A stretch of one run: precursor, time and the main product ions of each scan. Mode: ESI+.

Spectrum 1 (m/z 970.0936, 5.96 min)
348.9792(0.08),
349.0575(1.00),
350.0618(0.19),
362.9312(0.05),
367.0374(0.06),
381.0795(0.06),
435.3093(0.06),
453.0380(0.06),
643.9855(0.27),
644.9963(0.07),
729.0050(0.06)

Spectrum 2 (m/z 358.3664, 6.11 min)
106.0856(0.05),
121.0577(0.03),
133.0698(0.04),
134.9973(0.04),
296.3253(0.04),
340.3479(0.13),
341.3564(0.06),
358.3630(1.00)

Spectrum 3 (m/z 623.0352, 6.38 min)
125.9901(0.09),
204.9736(0.05),
247.9327(0.07),
287.9475(0.05),
289.9425(0.08),
290.9315(0.09),
331.9534(0.10),
333.9512(0.07),
349.9610(0.05),
351.9618(0.14),
352.9438(0.07),
373.9569(0.04),
393.9147(0.05),
393.9711(0.31),
395.9617(0.07),
411.9817(0.05),
413.9792(0.20),
415.9721(0.18),
455.9851(0.19),
457.9744(0.06),
475.9908(0.24),
477.9893(0.39),
540.0060(1.00),
541.0035(0.11),
557.9280(0.06),
558.0159(0.34),
559.0216(0.05),
623.0339(0.95)

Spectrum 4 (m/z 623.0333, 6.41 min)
125.9902(0.04),
269.9354(0.05),
289.9426(0.11),
291.9279(0.05),
311.9437(0.05),
329.9630(0.05),
331.9442(0.07),
351.9576(0.14),
353.9491(0.04),
373.9662(0.06),
393.9696(0.24),
395.9665(0.06),
411.9862(0.05),
413.9420(0.06),
413.9769(0.15),
415.9691(0.16),
455.9857(0.17),
457.9763(0.07),
475.9935(0.23),
477.9913(0.41),
478.9914(0.06),
539.9088(0.05),
540.0049(1.00),
541.0121(0.11),
558.0172(0.33),
623.0344(0.82)

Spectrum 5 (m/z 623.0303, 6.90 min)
204.9680(0.04),
269.9328(0.05),
289.9472(0.10),
307.9546(0.04),
311.9447(0.05),
329.9610(0.04),
331.9531(0.14),
333.9433(0.05),
351.9575(0.09),
371.9741(0.04),
391.9690(0.04),
393.9677(0.24),
413.9742(0.13),
415.9750(0.12),
416.9592(0.05),
455.9887(0.18),
457.9796(0.05),
475.9909(0.22),
477.9226(0.06),
477.9891(0.35),
478.9901(0.04),
539.9047(0.06),
540.0048(1.00),
541.0062(0.09),
557.9276(0.06),
558.0187(0.28),
559.0275(0.04),
623.0356(0.84)

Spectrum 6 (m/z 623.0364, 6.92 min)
125.9904(0.09),
204.9702(0.09),
269.9321(0.08),
287.9471(0.11),
289.9419(0.10),
290.0037(0.07),
291.9367(0.09),
331.9544(0.21),
333.9543(0.08),
351.9598(0.10),
353.9547(0.08),
373.9660(0.11),
393.9178(0.07),
393.9692(0.27),
395.9724(0.08),
413.9717(0.17),
415.9623(0.11),
415.9793(0.15),
455.9879(0.29),
457.9849(0.08),
475.9957(0.29),
477.9881(0.51),
478.9895(0.08),
539.9055(0.10),
540.0038(1.00),
541.0059(0.15),
558.0096(0.35),
623.0291(0.91)

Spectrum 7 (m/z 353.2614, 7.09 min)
98.9797(0.08),
107.0564(0.04),
124.9997(0.06),
126.0043(0.04),
184.0716(1.00),
256.2599(0.04),
264.2656(0.50),
265.2722(0.16)

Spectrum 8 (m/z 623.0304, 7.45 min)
125.9890(0.07),
204.9731(0.06),
289.9417(0.11),
290.9244(0.05),
311.9502(0.06),
331.9145(0.05),
331.9495(0.15),
351.9607(0.10),
352.9474(0.05),
353.9503(0.11),
391.9835(0.05),
393.9717(0.30),
395.9726(0.06),
413.9738(0.17),
415.9831(0.09),
416.9666(0.05),
455.9838(0.23),
457.9775(0.05),
475.9929(0.21),
477.9842(0.37),
478.9846(0.05),
494.0090(0.07),
539.8881(0.06),
540.0038(1.00),
541.0040(0.08),
557.9132(0.05),
558.0120(0.39),
623.0309(0.99)

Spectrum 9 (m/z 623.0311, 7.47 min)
125.9913(0.08),
287.9495(0.09),
289.9319(0.06),
290.9189(0.06),
311.9489(0.09),
331.9539(0.11),
333.9451(0.08),
351.9546(0.08),
352.9496(0.08),
353.9556(0.06),
373.9634(0.08),
391.9721(0.05),
393.9700(0.24),
395.9677(0.05),
413.9701(0.10),
415.9751(0.18),
416.9717(0.05),
455.9793(0.18),
457.9748(0.07),
475.9942(0.26),
477.9875(0.36),
478.9967(0.05),
539.9132(0.06),
540.0053(1.00),
540.9692(0.05),
541.0101(0.17),
558.0144(0.33),
623.0296(0.83)

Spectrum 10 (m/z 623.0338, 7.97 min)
269.9374(0.04),
287.9333(0.07),
289.9459(0.05),
290.9254(0.07),
291.9359(0.05),
311.9457(0.05),
329.9399(0.04),
331.9556(0.13),
351.9544(0.08),
353.9294(0.04),
371.9678(0.08),
373.9755(0.06),
391.9737(0.05),
393.9674(0.20),
413.9793(0.21),
414.9770(0.04),
415.9727(0.15),
455.9934(0.27),
457.9849(0.06),
475.9971(0.18),
477.9889(0.32),
478.9820(0.07),
539.9203(0.09),
540.0075(0.94),
540.9991(0.12),
558.0152(0.35),
559.0236(0.05),
623.0305(1.00)

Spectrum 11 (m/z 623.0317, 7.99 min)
125.9893(0.06),
158.9647(0.05),
204.9753(0.08),
268.9814(0.05),
289.9455(0.08),
311.9520(0.08),
329.9593(0.11),
331.9428(0.10),
351.9598(0.17),
352.9534(0.05),
373.9571(0.06),
393.9639(0.26),
395.9734(0.06),
411.9851(0.06),
413.9790(0.24),
415.9771(0.10),
455.9846(0.21),
457.9677(0.09),
475.9869(0.33),
477.9826(0.34),
478.9851(0.07),
519.9829(0.06),
539.9000(0.06),
540.0092(1.00),
541.0093(0.25),
558.0145(0.37),
559.0368(0.06),
623.0289(0.89)

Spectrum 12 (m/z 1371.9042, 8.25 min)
186.0752(0.10),
204.0309(0.05),
204.0855(0.48),
226.9431(0.07),
366.1356(1.00),
367.1444(0.12),
368.1383(0.05),
780.5486(0.04),
791.5595(0.04),
854.6800(0.04)

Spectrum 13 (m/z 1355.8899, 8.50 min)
138.0497(0.05),
168.0661(0.05),
186.0774(0.20),
204.0858(0.33),
226.9480(0.13),
366.1357(1.00),
367.1302(0.11),
368.1203(0.06),
835.6548(0.04),
1280.5677(0.04)

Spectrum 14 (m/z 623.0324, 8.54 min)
216.9223(0.10),
228.9282(0.05),
247.9368(0.06),
248.9751(0.07),
274.9281(0.08),
287.9519(0.07),
289.9499(0.05),
292.9165(0.09),
331.9464(0.09),
393.9117(0.06),
393.9685(0.23),
395.9348(0.06),
395.9650(0.06),
413.9445(0.08),
413.9804(0.23),
415.9587(0.12),
455.9805(0.14),
457.9386(0.06),
457.9855(0.08),
475.9929(0.20),
477.9913(0.36),
478.9676(0.06),
540.0072(1.00),
540.9911(0.07),
558.0214(0.26),
558.9780(0.06),
559.0288(0.08),
623.0276(0.79)

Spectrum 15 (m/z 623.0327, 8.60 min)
204.9752(0.07),
216.9128(0.10),
226.9536(0.21),
247.9345(0.13),
269.9355(0.09),
269.9822(0.08),
287.9461(0.09),
289.9418(0.10),
290.9307(0.11),
291.9359(0.12),
329.9497(0.10),
331.9543(0.18),
351.9594(0.12),
391.9786(0.09),
393.9681(0.34),
413.9718(0.12),
414.9710(0.08),
415.9677(0.20),
416.9558(0.10),
455.9773(0.22),
457.9748(0.10),
475.9911(0.29),
477.9849(0.51),
539.9183(0.10),
540.0076(0.95),
540.9885(0.08),
558.0227(0.48),
623.0304(1.00)

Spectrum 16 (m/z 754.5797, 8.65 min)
169.1980(0.04),
184.0716(1.00),
200.9515(0.06),
216.9195(0.08),
226.9527(0.07),
361.2787(0.04),
389.3013(0.14),
570.4909(0.05),
613.5055(0.09),
613.5549(0.15),
614.5643(0.07)

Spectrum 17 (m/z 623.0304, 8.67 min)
158.9691(0.12),
168.0018(0.07),
216.9173(0.11),
274.9250(0.07),
289.9505(0.13),
311.9341(0.09),
331.9395(0.13),
351.9567(0.11),
352.9413(0.08),
353.9582(0.10),
393.9231(0.10),
393.9723(0.33),
396.9497(0.09),
413.9748(0.21),
414.9815(0.11),
415.9662(0.24),
455.9472(0.08),
455.9933(0.23),
456.9968(0.09),
475.9934(0.24),
477.9813(0.34),
478.9508(0.08),
478.9865(0.08),
540.0029(1.00),
541.0160(0.11),
557.9630(0.15),
558.0098(0.43),
623.0349(0.91)

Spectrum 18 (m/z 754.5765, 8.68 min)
146.9764(0.06),
158.9658(0.05),
184.0127(0.05),
184.0707(1.00),
200.9582(0.04),
216.9264(0.05),
218.9199(0.04),
225.2536(0.05),
226.9554(0.11),
244.9780(0.06),
268.9377(0.04),
344.7621(0.06),
358.3068(0.04),
361.2552(0.04),
361.2748(0.06),
365.2675(0.04),
365.3069(0.04),
446.6994(0.05),
570.5154(0.04),
572.4932(0.05),
613.5342(0.14),
613.5664(0.18),
614.5435(0.15),
694.5065(0.07)

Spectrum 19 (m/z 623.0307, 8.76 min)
158.9628(0.15),
200.9530(0.10),
216.9303(0.08),
226.9485(0.11),
246.9185(0.09),
267.9397(0.06),
289.9379(0.10),
292.9156(0.07),
331.9534(0.15),
351.9625(0.11),
352.8022(0.08),
352.9468(0.08),
393.9674(0.14),
395.9688(0.10),
411.9841(0.07),
413.9758(0.13),
415.9666(0.14),
416.9565(0.08),
455.9830(0.23),
475.9479(0.08),
475.9927(0.15),
477.9250(0.09),
477.9913(0.30),
539.8875(0.07),
540.0057(0.68),
558.0262(0.31),
559.0408(0.06),
623.0312(1.00)

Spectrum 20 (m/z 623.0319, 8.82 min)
158.9673(0.14),
168.0036(0.11),
200.9523(0.14),
204.9762(0.09),
216.9244(0.14),
226.9523(0.18),
268.9658(0.10),
269.9238(0.16),
287.9459(0.10),
317.9355(0.09),
329.9582(0.12),
331.9552(0.14),
332.9589(0.11),
349.9608(0.14),
351.9563(0.14),
373.9579(0.11),
391.9892(0.11),
393.9623(0.16),
413.9614(0.18),
415.9778(0.18),
455.9723(0.20),
475.9890(0.41),
477.9869(0.38),
539.8592(0.10),
540.0044(1.00),
540.9985(0.15),
558.0055(0.32),
623.0353(0.95)

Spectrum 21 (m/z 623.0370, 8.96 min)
158.9630(0.14),
200.9447(0.09),
216.9256(0.35),
226.9539(0.45),
284.9164(0.08),
289.9331(0.12),
311.2549(0.09),
311.2893(0.13),
331.9475(0.28),
333.9480(0.08),
351.9610(0.09),
353.9572(0.12),
393.9751(0.17),
413.9751(0.19),
415.9602(0.16),
455.9883(0.16),
456.9948(0.11),
475.9930(0.29),
477.9862(0.44),
539.8732(0.13),
539.9308(0.16),
540.0117(1.00),
541.0128(0.21),
557.9127(0.08),
557.9844(0.20),
558.0229(0.36),
559.0136(0.09),
623.0365(0.60)

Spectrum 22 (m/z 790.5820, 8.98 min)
125.0015(0.05),
135.0016(0.06),
146.9814(0.15),
158.9662(0.10),
164.0089(0.09),
184.0721(1.00),
185.0746(0.15),
200.9500(0.13),
216.9249(0.09),
218.9165(0.10),
226.9507(0.26),
242.9359(0.04),
243.9529(0.04),
244.9745(0.08),
270.9787(0.06),
336.9377(0.07),
378.9069(0.05),
384.8529(0.05),
556.8483(0.04),
585.5146(0.10),
607.4456(0.04),
607.5056(0.11),
731.4810(0.13),
731.5146(0.12),
732.5066(0.14),
733.5044(0.09),
790.5793(0.08)

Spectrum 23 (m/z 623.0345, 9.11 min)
158.9647(0.32),
184.8922(0.13),
200.9488(0.14),
216.9217(0.54),
218.9192(0.17),
226.9513(0.70),
267.9368(0.17),
274.9368(0.13),
311.2677(0.11),
311.3019(0.12),
329.9544(0.18),
331.9581(0.15),
340.3281(0.11),
340.3635(0.21),
351.9667(0.17),
353.9579(0.13),
393.9736(0.44),
412.9819(0.12),
413.9638(0.15),
415.9715(0.23),
455.9872(0.25),
475.9953(0.22),
477.9268(0.30),
477.9904(0.31),
478.9648(0.12),
540.0002(1.00),
540.9960(0.15),
558.0162(0.33)

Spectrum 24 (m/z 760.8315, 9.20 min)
158.9640(0.10),
184.0322(0.07),
184.0711(1.00),
185.0759(0.12),
200.9268(0.05),
200.9502(0.13),
216.9198(0.21),
226.9524(0.34),
294.9391(0.06),
352.8919(0.06)

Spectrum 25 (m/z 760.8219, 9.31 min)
158.9626(0.14),
184.0719(1.00),
185.0773(0.05),
200.9524(0.08),
216.9230(0.23),
218.9192(0.13),
219.1008(0.05),
226.9508(0.46),
232.9121(0.05),
294.9464(0.06),
352.9016(0.06)

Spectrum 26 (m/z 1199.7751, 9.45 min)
158.9624(0.03),
216.9051(0.02),
226.9484(0.09),
355.0768(0.02),
430.9120(0.04),
463.8729(0.02),
624.8465(0.02),
728.6914(0.02),
732.4074(0.02),
746.7266(0.02),
769.5474(0.02),
785.3417(0.03),
877.7139(0.02),
1197.6946(0.04),
1197.7701(0.03),
1199.7825(1.00)

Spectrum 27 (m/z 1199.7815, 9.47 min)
158.9635(0.06),
226.9329(0.08),
227.9609(0.04),
362.9252(0.05),
420.8269(0.03),
420.8674(0.06),
430.9199(0.04),
732.4322(0.03),
1197.7727(0.05),
1199.7772(1.00)

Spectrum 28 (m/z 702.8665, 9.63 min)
158.9621(0.22),
226.9017(0.05),
226.9495(1.00),
294.9304(0.05),
362.9232(0.12)

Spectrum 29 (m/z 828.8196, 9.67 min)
145.9991(0.06),
146.9806(0.11),
158.9447(0.13),
174.9494(0.05),
200.9472(0.07),
216.9046(0.19),
216.9241(0.34),
218.9112(0.09),
226.9490(1.00),
227.9641(0.08),
243.9292(0.06),
270.9649(0.07),
284.9100(0.07),
294.9213(0.08),
294.9465(0.14),
336.9228(0.06),
341.3067(0.06),
352.8988(0.14),
354.8869(0.15),
362.9182(0.11),
420.8875(0.12),
488.8741(0.07),
490.8606(0.08),
493.1208(0.05),
503.3022(0.06),
649.4658(0.06),
649.5121(0.10),
694.8428(0.06)

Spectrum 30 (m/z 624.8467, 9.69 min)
158.9642(0.18),
176.0522(0.04),
200.9535(0.04),
216.9223(0.20),
218.9187(0.08),
226.9490(0.43),
340.3606(0.07),
352.8893(0.05),
393.9761(0.05),
477.9825(0.08),
494.0156(0.04),
540.0143(0.13),
558.0106(0.07),
621.8967(0.04),
622.0350(1.00),
622.5320(0.05),
623.0352(0.19)

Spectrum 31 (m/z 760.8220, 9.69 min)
101.0742(0.05),
135.0032(0.06),
158.9625(0.19),
175.0376(0.05),
184.0709(0.56),
185.0765(0.08),
200.9518(0.12),
216.8718(0.05),
216.9221(0.52),
218.9138(0.21),
219.8995(0.05),
226.9506(1.00),
228.9393(0.08),
284.9205(0.07),
294.9387(0.17),
352.8989(0.13),
354.8866(0.07),
362.8735(0.04),
362.9259(0.12),
369.8549(0.05),
585.8215(0.04)

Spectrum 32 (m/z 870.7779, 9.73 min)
135.0039(0.11),
158.9601(0.14),
200.9553(0.17),
216.9213(0.05),
218.9165(0.08),
226.9510(1.00),
227.9528(0.11),
232.9459(0.05),
259.9691(0.05),
270.9454(0.08),
270.9807(0.13),
286.0411(0.05),
326.9000(0.08),
336.9112(0.12),
337.1035(0.07),
343.2149(0.05),
388.9866(0.05),
430.9119(0.11),
432.9317(0.05),
458.9007(0.05),
460.8782(0.06),
528.8471(0.05),
532.9878(0.05),
734.7111(0.05)

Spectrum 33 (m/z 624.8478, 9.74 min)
158.9629(0.22),
200.9498(0.14),
216.9208(0.26),
226.9482(0.37),
248.9826(0.06),
289.9268(0.06),
311.2888(0.05),
329.9623(0.06),
336.9232(0.05),
340.3631(0.04),
350.2260(0.05),
351.9430(0.06),
393.9469(0.04),
394.0147(0.05),
413.9628(0.04),
416.9668(0.05),
455.9686(0.06),
475.9771(0.05),
477.9890(0.12),
540.0160(0.16),
540.9972(0.04),
558.0152(0.07),
559.0568(0.05),
622.0380(1.00),
622.5859(0.08),
623.0323(0.18)

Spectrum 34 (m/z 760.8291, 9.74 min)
158.9635(0.17),
172.9707(0.05),
184.0683(0.48),
185.0778(0.10),
200.9530(0.14),
216.9197(0.65),
218.9177(0.29),
226.9485(1.00),
227.9514(0.07),
243.9429(0.05),
284.9048(0.08),
285.0167(0.05),
285.0742(0.06),
324.9272(0.05),
336.9203(0.07),
352.8977(0.15),
354.8937(0.09),
371.9324(0.06),
386.9641(0.05),
420.8457(0.05),
420.9008(0.06),
430.9068(0.05),
555.0121(0.05)

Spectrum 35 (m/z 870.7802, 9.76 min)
135.0082(0.07),
158.8142(0.04),
158.9646(0.14),
179.1023(0.04),
200.9489(0.15),
216.8981(0.04),
216.9249(0.07),
218.9158(0.07),
226.8921(0.06),
226.9511(1.00),
243.9363(0.05),
270.9684(0.12),
277.9097(0.04),
291.1907(0.05),
294.9082(0.05),
294.9397(0.09),
317.1819(0.04),
326.8928(0.08),
336.9260(0.07),
362.9304(0.16),
394.8785(0.07),
396.8860(0.04),
430.8985(0.09),
460.9152(0.05),
462.8707(0.09),
464.8529(0.05),
550.9009(0.05),
556.9000(0.05)

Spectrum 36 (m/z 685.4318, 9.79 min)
685.4308(1.00)

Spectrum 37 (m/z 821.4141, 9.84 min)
134.0169(0.06),
158.1442(0.06),
158.9632(0.05),
216.9182(0.14),
218.9112(0.13),
223.9820(0.04),
226.9483(0.25),
243.9286(0.07),
244.9898(0.04),
294.9278(0.06),
301.9639(0.05),
336.9241(0.04),
362.9316(0.04),
406.9370(0.05),
420.8884(0.08),
461.2091(0.05),
559.5367(0.04),
685.2659(0.05),
685.3116(0.09),
685.4274(1.00),
686.3312(0.09),
686.4407(0.48),
687.2856(0.04),
687.4552(0.16),
819.6725(0.05)

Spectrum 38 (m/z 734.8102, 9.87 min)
134.9998(0.10),
158.9580(0.35),
184.0710(0.05),
200.9474(0.26),
226.9516(1.00),
227.9593(0.08),
260.9514(0.09),
270.9738(0.10),
294.9304(0.07),
324.8951(0.08),
362.8967(0.06),
362.9321(0.15),
430.9112(0.08)

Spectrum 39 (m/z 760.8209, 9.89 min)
101.0610(0.07),
125.0006(0.07),
135.0026(0.06),
158.9597(0.17),
184.0715(0.74),
185.0729(0.07),
200.9503(0.22),
216.8949(0.13),
216.9246(0.33),
218.9126(0.18),
226.9484(1.00),
244.9779(0.10),
270.9492(0.06),
272.0131(0.06),
286.9120(0.06),
294.9396(0.06),
352.8892(0.19),
420.8706(0.14),
422.8925(0.08),
430.9062(0.06),
624.9579(0.06)

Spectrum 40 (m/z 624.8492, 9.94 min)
158.9627(0.21),
190.9698(0.06),
200.9563(0.09),
216.9234(0.35),
218.8419(0.05),
218.9120(0.10),
226.9512(0.59),
340.3538(0.05),
413.9849(0.06),
415.9769(0.09),
455.9914(0.10),
477.9979(0.08),
539.9926(0.14),
558.0386(0.05),
621.9489(0.21),
622.0273(1.00),
622.5751(0.09),
622.9454(0.05),
623.0350(0.16)

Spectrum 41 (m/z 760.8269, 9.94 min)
100.1047(0.11),
107.0875(0.05),
134.9976(0.08),
158.9623(0.19),
184.0721(0.51),
185.0750(0.08),
200.9506(0.12),
216.9205(0.67),
218.9162(0.24),
226.9505(1.00),
284.8522(0.05),
284.9028(0.06),
352.8930(0.17),
362.9005(0.07),
362.9300(0.06),
367.1134(0.05),
405.0505(0.05),
420.8826(0.08),
430.8685(0.05),
430.9147(0.05),
488.8843(0.08),
691.5117(0.05)

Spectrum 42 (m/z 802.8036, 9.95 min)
156.9884(0.05),
158.9625(0.12),
190.9214(0.04),
200.9318(0.04),
200.9557(0.08),
226.9486(1.00),
227.9523(0.07),
270.9808(0.05),
294.9326(0.08),
310.9387(0.04),
336.9204(0.04),
337.9814(0.04),
362.9152(0.11),
392.8852(0.04),
396.9186(0.06),
410.9001(0.04),
415.3556(0.04),
430.9046(0.08)

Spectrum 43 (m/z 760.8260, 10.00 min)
158.9642(0.21),
167.0451(0.05),
174.9476(0.07),
184.0712(0.68),
185.0702(0.06),
200.9541(0.13),
216.9202(0.34),
218.9122(0.08),
226.9512(1.00),
230.0383(0.05),
270.9550(0.06),
284.9112(0.13),
284.9601(0.06),
294.8698(0.06),
294.9423(0.11),
322.8985(0.05),
322.9230(0.05),
336.9142(0.05),
352.8293(0.06),
352.8943(0.14),
353.9045(0.06),
354.8826(0.06),
362.9170(0.10),
416.9883(0.05),
420.8582(0.07),
421.9274(0.05),
422.8855(0.05),
448.8616(0.05)

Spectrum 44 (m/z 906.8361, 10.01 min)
158.9348(0.06),
158.9643(0.17),
200.9491(0.07),
226.9511(1.00),
227.9429(0.05),
228.9558(0.05),
243.9378(0.06),
270.9822(0.05),
294.9343(0.12),
362.8581(0.07),
362.9266(0.32),
430.9167(0.30),
498.8988(0.10),
566.8907(0.05)

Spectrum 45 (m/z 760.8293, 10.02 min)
139.0365(0.06),
158.9622(0.23),
177.0176(0.06),
184.0717(0.46),
200.9262(0.10),
200.9544(0.12),
216.9233(0.58),
218.9142(0.24),
226.9496(1.00),
228.9539(0.07),
294.9360(0.07),
311.2985(0.06),
352.8165(0.06),
352.8983(0.14),
362.9302(0.06),
416.7902(0.05),
422.8766(0.05),
430.8941(0.07),
553.5186(0.05)

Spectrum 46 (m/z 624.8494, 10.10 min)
118.9796(0.05),
148.9323(0.06),
158.9646(0.26),
176.0697(0.05),
200.9514(0.10),
216.9209(0.34),
218.9275(0.11),
218.9875(0.07),
226.9524(0.51),
294.9386(0.05),
331.9444(0.05),
340.3559(0.04),
352.9000(0.04),
352.9495(0.05),
354.8777(0.04),
354.9734(0.04),
393.9729(0.05),
436.9627(0.04),
475.9883(0.08),
539.9835(0.17),
558.0057(0.07),
621.8936(0.06),
621.9209(0.07),
622.0317(1.00),
622.4964(0.05),
622.5592(0.05),
622.6027(0.04),
623.0253(0.31)

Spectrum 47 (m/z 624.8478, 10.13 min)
135.0021(0.05),
158.9636(0.32),
200.9543(0.14),
203.0727(0.05),
216.8869(0.09),
216.9247(0.32),
218.9226(0.12),
226.9509(0.47),
252.9665(0.04),
291.9238(0.05),
340.3646(0.08),
346.2863(0.04),
352.8999(0.07),
393.9796(0.06),
415.9670(0.09),
477.9167(0.05),
477.9653(0.05),
477.9967(0.07),
539.9997(0.15),
540.8931(0.06),
541.0177(0.05),
558.0041(0.05),
621.8770(0.05),
621.9265(0.05),
622.0276(1.00),
622.4410(0.05),
622.5831(0.16),
623.0118(0.17)

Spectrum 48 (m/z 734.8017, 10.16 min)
132.9807(0.08),
158.9620(0.35),
190.9247(0.05),
191.0205(0.06),
200.9492(0.17),
226.9477(1.00),
262.9601(0.06),
270.9675(0.13),
294.8966(0.05),
297.1064(0.06),
336.9256(0.06),
362.9266(0.09),
436.9007(0.05),
450.9914(0.07),
524.8422(0.05)

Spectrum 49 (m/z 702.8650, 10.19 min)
158.9655(0.23),
226.9499(1.00),
227.9561(0.04),
294.9396(0.11),
362.9186(0.07),
430.9136(0.05)

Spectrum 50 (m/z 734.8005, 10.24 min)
135.0028(0.09),
158.9633(0.33),
200.9200(0.06),
200.9522(0.14),
226.9495(1.00),
270.9695(0.09),
294.9376(0.14),
324.9040(0.07),
327.0310(0.04),
362.9196(0.12),
498.9108(0.07)

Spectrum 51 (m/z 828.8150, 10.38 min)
135.0065(0.06),
158.9624(0.17),
162.0535(0.06),
200.9486(0.16),
216.9195(0.51),
217.9295(0.07),
218.9062(0.11),
226.9515(1.00),
237.1117(0.06),
270.9811(0.08),
294.9245(0.06),
298.0255(0.06),
336.9383(0.06),
352.8639(0.08),
352.8983(0.20),
354.8983(0.09),
362.9059(0.10),
420.8938(0.14),
422.8734(0.07),
461.2839(0.06),
551.4354(0.06),
690.5871(0.06),
773.5410(0.06)

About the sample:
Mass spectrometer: maXis
Method: positive mode LC-MS/MS, maXis
Run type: blank
Project: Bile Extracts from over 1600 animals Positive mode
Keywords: Bile Acids, Animals, Bile Salts
